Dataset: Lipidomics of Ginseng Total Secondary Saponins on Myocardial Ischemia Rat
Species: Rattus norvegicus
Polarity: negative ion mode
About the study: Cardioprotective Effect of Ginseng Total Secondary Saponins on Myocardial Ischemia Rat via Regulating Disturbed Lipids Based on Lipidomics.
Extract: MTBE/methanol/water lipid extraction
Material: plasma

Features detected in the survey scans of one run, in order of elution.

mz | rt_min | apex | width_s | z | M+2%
949.673 | 3.48 | 4.7e3 | 4 | - | -
724.506 | 4.04 | 1.6e3 | 22 | - | -
837.591 | 4.22 | 1.9e3 | 20 | - | -
837.591 | 4.68 | 1.3e3 | 10 | - | -
451.271 | 5.32 | 2.9e3 | 9 | - | -
453.285 | 5.63 | 5.4e3 | 3 | - | -
407.281 | 5.70 | 4.7e3 | 4 | - | -
837.551 | 5.70 | 2.0e3 | 7 | - | -
740.493 | 5.72 | 4.7e3 | 15 | - | -
853.579 | 5.72 | 3.1e3 | 7 | - | -
713.475 | 5.72 | 2.9e3 | 12 | - | -
949.673 | 5.75 | 1.6e3 | 13 | - | -
741.497 | 5.79 | 2.0e3 | 8 | - | -
853.577 | 6.59 | 1.6e3 | 16 | - | -
512.300 | 6.79 | 4.0e3 | 4 | - | -
949.673 | 6.85 | 2.8e3 | 12 | - | -
853.578 | 6.90 | 3.3e3 | 13 | - | -
580.288 | 7.01 | 4.6e3 | 5 | - | -
538.308 | 7.12 | 3.1e3 | 4 | - | -
606.303 | 7.12 | 2.0e3 | 4 | - | -
904.576 | 7.32 | 1.8e3 | 10 | - | -
600.391 | 7.34 | 1.6e3 | 5 | - | -
830.502 | 7.47 | 4.3e3 | 4 | - | -
540.331 | 7.47 | 2.6e3 | 12 | - | -
854.504 | 7.50 | 1.7e3 | 4 | - | -
1045.652 | 7.52 | 5.4e3 | 5 | - | -
657.322 | 7.52 | 5.3e3 | 5 | - | -
627.410 | 7.54 | 3.1e3 | 10 | - | -
629.321 | 7.61 | 4.8e3 | 4 | - | -
791.491 | 7.63 | 4.0e3 | 14 | - | -
564.255 | 7.63 | 1.9e3 | 6 | - | -
694.289 | 7.65 | 4.1e3 | 8 | - | -
554.303 | 7.67 | 6.3e3 | 5 | 1 | -
608.357 | 7.67 | 2.7e3 | 10 | - | -
816.577 | 7.67 | 2.0e3 | 10 | - | -
1175.654 | 7.70 | 6.6e3 | 8 | 1 | -
610.418 | 7.70 | 4.3e3 | 8 | - | -
677.497 | 7.70 | 3.4e3 | 6 | - | -
602.347 | 7.70 | 3.0e3 | 4 | - | -
632.357 | 7.70 | 2.9e3 | 8 | - | -
